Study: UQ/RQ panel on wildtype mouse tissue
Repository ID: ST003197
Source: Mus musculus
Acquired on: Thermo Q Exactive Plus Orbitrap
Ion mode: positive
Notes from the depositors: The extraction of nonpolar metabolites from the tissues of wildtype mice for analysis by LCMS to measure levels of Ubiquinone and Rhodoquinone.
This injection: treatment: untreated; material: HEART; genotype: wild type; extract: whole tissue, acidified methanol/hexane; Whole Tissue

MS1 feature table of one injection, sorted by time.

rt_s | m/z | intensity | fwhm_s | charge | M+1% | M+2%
611 | 796.574 | 1.1e4 | 8 | - | - | -
612 | 817.715 | 1.5e4 | 3 | - | - | -
612 | 630.550 | 1.7e4 | 22 | - | - | -
612 | 880.608 | 1.4e4 | 1 | - | - | -
612 | 846.612 | 1.3e4 | 1 | - | - | -
612 | 911.557 | 1.8e4 | 30 | - | - | -
612 | 708.500 | 1.6e4 | 9 | - | - | -
612 | 844.695 | 2.6e4 | 16 | 1 | 52 | -
613 | 846.626 | 1.2e4 | 6 | - | - | -
614 | 885.561 | 1.5e4 | 5 | - | - | -
614 | 817.699 | 1.8e4 | 3 | - | - | -
614 | 870.704 | 1.8e4 | 8 | 1 | 73 | -
614 | 721.560 | 1.1e4 | 13 | - | - | -
615 | 708.502 | 1.6e4 | 15 | - | - | -
615 | 736.574 | 1.1e4 | 4 | - | - | -
615 | 817.716 | 1.4e4 | 2 | - | - | -
615 | 892.656 | 1.2e4 | 7 | - | - | -
616 | 809.594 | 1.9e4 | 12 | - | - | -
616 | 787.503 | 2.7e4 | 2 | - | - | -
617 | 787.479 | 2.7e4 | 2 | - | - | -
617 | 844.675 | 2.7e4 | 2 | 1 | 54 | -
618 | 856.588 | 1.6e4 | 5 | - | - | -
618 | 787.502 | 2.5e4 | 11 | - | - | -
618 | 828.509 | 1.4e4 | 18 | - | - | -
618 | 891.629 | 1.1e4 | 1 | - | - | -
618 | 746.579 | 1.6e4 | 2 | - | - | -
618 | 774.550 | 1.1e4 | 8 | - | - | -
619 | 817.700 | 1.1e4 | 2 | - | - | -
619 | 882.607 | 1.1e4 | 22 | - | - | -
619 | 845.679 | 1.6e4 | 3 | - | - | -
619 | 885.549 | 1.3e4 | 5 | - | - | -
619 | 844.696 | 2.4e4 | 3 | - | - | -
620 | 845.694 | 1.5e4 | 3 | - | - | -
621 | 880.600 | 1.7e4 | 17 | - | - | -
621 | 817.704 | 1.5e4 | 12 | - | - | -
621 | 770.520 | 1.2e4 | 1 | - | - | -
621 | 844.675 | 2.7e4 | 4 | - | - | -
621 | 746.570 | 1.7e4 | 15 | - | - | -
621 | 902.574 | 1.2e4 | 22 | - | - | -
622 | 846.629 | 1.3e4 | 11 | - | - | -
622 | 752.534 | 1.2e4 | 15 | - | - | -
622 | 780.562 | 1.5e4 | 15 | - | - | -
623 | 880.607 | 1.7e4 | 2 | - | - | -
623 | 890.619 | 1.5e4 | 1 | - | - | -
624 | 770.521 | 1.4e4 | 2 | - | - | -
626 | 832.590 | 1.5e4 | 6 | - | - | -
626 | 890.621 | 1.3e4 | 20 | - | - | -
627 | 809.593 | 1.9e4 | 15 | - | - | -
627 | 650.522 | 2.3e4 | 38 | - | - | -
627 | 844.676 | 2.5e4 | 1 | - | - | -
628 | 703.541 | 1.2e4 | 11 | - | - | -
628 | 844.694 | 2.7e4 | 10 | - | - | -
628 | 828.515 | 1.2e4 | 2 | - | - | -
628 | 746.574 | 1.7e4 | 4 | - | - | -
628 | 845.679 | 1.5e4 | 6 | - | - | -
629 | 856.580 | 1.6e4 | 11 | - | - | -
630 | 892.657 | 1.2e4 | 21 | - | - | -
630 | 763.615 | 1.9e4 | 15 | - | - | -
630 | 703.546 | 1.1e4 | 2 | - | - | -
630 | 885.559 | 1.4e4 | 3 | - | - | -
631 | 796.568 | 1.1e4 | 9 | - | - | -
631 | 859.529 | 1.2e4 | 17 | - | - | -
632 | 724.524 | 1.2e4 | 7 | - | - | -
632 | 746.572 | 1.6e4 | 4 | - | - | -
632 | 814.678 | 1.3e4 | 38 | - | - | -
633 | 856.577 | 1.3e4 | 5 | - | - | -
633 | 771.505 | 1.7e4 | 5 | - | - | -
633 | 845.679 | 1.4e4 | 3 | - | - | -
633 | 703.553 | 1.1e4 | 1 | - | - | -
634 | 925.507 | 1.4e4 | 2 | - | - | -
634 | 832.589 | 1.7e4 | 9 | - | - | -
635 | 746.570 | 1.6e4 | 2 | - | - | -
635 | 880.596 | 1.7e4 | 3 | - | - | -
635 | 607.497 | 1.1e4 | 2 | - | - | -
635 | 813.684 | 2.5e4 | 53 | - | - | -
635 | 832.600 | 1.3e4 | 2 | - | - | -
635 | 885.551 | 1.5e4 | 5 | - | - | -
636 | 880.609 | 1.4e4 | 3 | - | - | -
636 | 845.693 | 1.5e4 | 4 | - | - | -
636 | 885.547 | 1.6e4 | 19 | - | - | -
636 | 931.527 | 1.1e4 | 17 | - | - | -
637 | 870.700 | 1.8e4 | 36 | - | - | -
637 | 865.587 | 1.1e4 | 27 | - | - | -
637 | 832.599 | 1.3e4 | 1 | - | - | -
638 | 845.678 | 1.1e4 | 4 | - | - | -
638 | 763.610 | 1.8e4 | 1 | - | - | -
638 | 845.692 | 1.4e4 | 2 | - | - | -
638 | 620.438 | 1.7e4 | 46 | - | - | -
639 | 817.714 | 1.4e4 | 2 | - | - | -
639 | 752.535 | 1.4e4 | 26 | 1 | 59 | -
639 | 763.615 | 1.6e4 | 2 | - | - | -
640 | 708.503 | 1.9e4 | 21 | - | - | -
640 | 832.595 | 1.4e4 | 2 | - | - | -
641 | 817.704 | 1.4e4 | 6 | - | - | -
641 | 785.588 | 1.8e4 | 34 | - | - | -
642 | 856.580 | 1.3e4 | 3 | - | - | -
643 | 845.695 | 1.3e4 | 2 | - | - | -
643 | 880.596 | 1.6e4 | 4 | - | - | -
643 | 607.510 | 1.3e4 | 9 | - | - | -
643 | 796.548 | 1.2e4 | 7 | - | - | -
643 | 846.627 | 1.4e4 | 14 | - | - | -
644 | 844.692 | 2.6e4 | 9 | - | - | -
644 | 845.677 | 1.4e4 | 3 | - | - | -
644 | 703.558 | 1.1e4 | 2 | - | - | -
644 | 832.589 | 1.3e4 | 5 | - | - | -
644 | 902.573 | 1.2e4 | 23 | - | - | -
645 | 845.693 | 1.4e4 | 1 | - | - | -
645 | 607.498 | 1.5e4 | 3 | - | - | -
645 | 736.570 | 1.1e4 | 13 | - | - | -
647 | 856.575 | 1.1e4 | 3 | - | - | -
647 | 830.566 | 1.2e4 | 11 | - | - | -
647 | 880.603 | 1.9e4 | 10 | - | - | -
647 | 797.536 | 1.1e4 | 11 | - | - | -
648 | 607.510 | 1.4e4 | 2 | - | - | -
648 | 885.560 | 1.3e4 | 2 | - | - | -
648 | 796.526 | 1.6e4 | 8 | - | - | -
648 | 763.610 | 1.9e4 | 13 | - | - | -
648 | 817.563 | 1.2e4 | 22 | - | - | -
648 | 856.582 | 1.4e4 | 3 | - | - | -
648 | 859.528 | 1.1e4 | 6 | - | - | -
649 | 832.604 | 1.3e4 | 1 | - | - | -
649 | 809.589 | 1.9e4 | 48 | - | - | -
650 | 772.526 | 1.5e4 | 5 | - | - | -
650 | 752.535 | 1.4e4 | 21 | - | - | -
650 | 844.692 | 2.6e4 | 41 | - | - | -
650 | 703.558 | 1.1e4 | 2 | - | - | -
652 | 796.541 | 1.5e4 | 1 | - | - | -
654 | 772.527 | 1.1e4 | 5 | - | - | -
654 | 870.707 | 1.4e4 | 1 | - | - | -
655 | 607.498 | 1.2e4 | 2 | - | - | -
656 | 846.464 | 2.3e4 | 8 | - | - | -
657 | 848.464 | 2.0e4 | 10 | 1 | 49 | -
657 | 822.448 | 1.5e4 | 7 | 1 | 56 | -
657 | 820.445 | 1.4e4 | 6 | - | - | -
657 | 601.518 | 1.3e4 | 3 | - | - | -
657 | 945.485 | 2.7e4 | 11 | - | - | -
658 | 946.488 | 1.5e4 | 8 | 1 | 58 | -
658 | 831.463 | 1.1e4 | 11 | - | - | -
658 | 847.467 | 1.9e4 | 10 | - | - | -
658 | 796.541 | 1.3e4 | 1 | - | - | -
659 | 813.688 | 1.5e4 | 3 | - | - | -
659 | 796.533 | 1.5e4 | 1 | - | - | -
659 | 817.560 | 1.1e4 | 17 | - | - | -
660 | 813.682 | 1.6e4 | 2 | - | - | -
660 | 821.445 | 1.2e4 | 8 | - | - | -
661 | 806.444 | 2.2e4 | 9 | - | - | -
661 | 607.498 | 1.3e4 | 2 | - | - | -
661 | 880.605 | 1.2e4 | 1 | - | - | -
662 | 832.605 | 1.3e4 | 2 | - | - | -
662 | 814.532 | 2.2e4 | 5 | - | - | -
663 | 845.679 | 1.4e4 | 25 | - | - | -
664 | 763.608 | 1.6e4 | 11 | - | - | -
664 | 814.679 | 1.2e4 | 15 | - | - | -
664 | 911.551 | 1.2e4 | 4 | - | - | -
664 | 880.594 | 1.4e4 | 14 | 1 | 50 | -
664 | 813.675 | 1.9e4 | 1 | - | - | -
665 | 870.696 | 1.5e4 | 18 | - | - | -
665 | 684.203 | 2.1e4 | 72 | - | - | -
666 | 813.687 | 2.0e4 | 1 | - | - | -
666 | 880.596 | 1.6e4 | 4 | - | - | -
666 | 607.510 | 1.2e4 | 19 | - | - | -
667 | 813.682 | 2.1e4 | 4 | - | - | -
668 | 786.488 | 1.5e4 | 24 | - | - | -
668 | 763.603 | 1.6e4 | 1 | - | - | -
669 | 846.628 | 1.1e4 | 8 | 1 | 54 | -
669 | 752.539 | 1.6e4 | 19 | - | - | -
671 | 763.608 | 1.6e4 | 5 | - | - | -
671 | 859.523 | 1.1e4 | 7 | - | - | -
671 | 785.589 | 1.6e4 | 17 | - | - | -
672 | 813.689 | 2.2e4 | 7 | - | - | -
673 | 783.566 | 1.6e4 | 2 | - | - | -
673 | 708.502 | 2.0e4 | 27 | - | - | -
674 | 911.554 | 1.2e4 | 8 | - | - | -
674 | 797.533 | 1.3e4 | 5 | - | - | -
675 | 856.576 | 1.3e4 | 16 | - | - | -
676 | 607.508 | 1.1e4 | 3 | - | - | -
676 | 845.680 | 1.3e4 | 5 | - | - | -
678 | 780.555 | 2.3e4 | 59 | - | - | -
678 | 797.533 | 1.3e4 | 4 | - | - | -
678 | 832.590 | 1.1e4 | 5 | - | - | -
678 | 845.692 | 1.5e4 | 1 | - | - | -
678 | 846.629 | 1.1e4 | 10 | - | - | -
678 | 703.560 | 1.1e4 | 4 | - | - | -
679 | 870.698 | 1.6e4 | 7 | - | - | -
679 | 763.610 | 1.7e4 | 9 | - | - | -
680 | 832.609 | 1.5e4 | 2 | - | - | -
681 | 797.527 | 1.3e4 | 3 | - | - | -
681 | 880.601 | 1.7e4 | 6 | - | - | -
681 | 814.680 | 1.2e4 | 2 | - | - | -
681 | 832.588 | 1.5e4 | 3 | 1 | 58 | -
682 | 856.587 | 1.3e4 | 1 | - | - | -
682 | 601.523 | 1.9e4 | 28 | - | - | -
683 | 763.611 | 1.9e4 | 6 | - | - | -
683 | 845.680 | 1.3e4 | 3 | - | - | -
683 | 880.594 | 1.3e4 | 1 | - | - | -
684 | 832.605 | 1.5e4 | 2 | - | - | -
684 | 813.686 | 2.0e4 | 9 | - | - | -
686 | 832.604 | 1.4e4 | 3 | - | - | -
686 | 797.535 | 1.3e4 | 4 | - | - | -
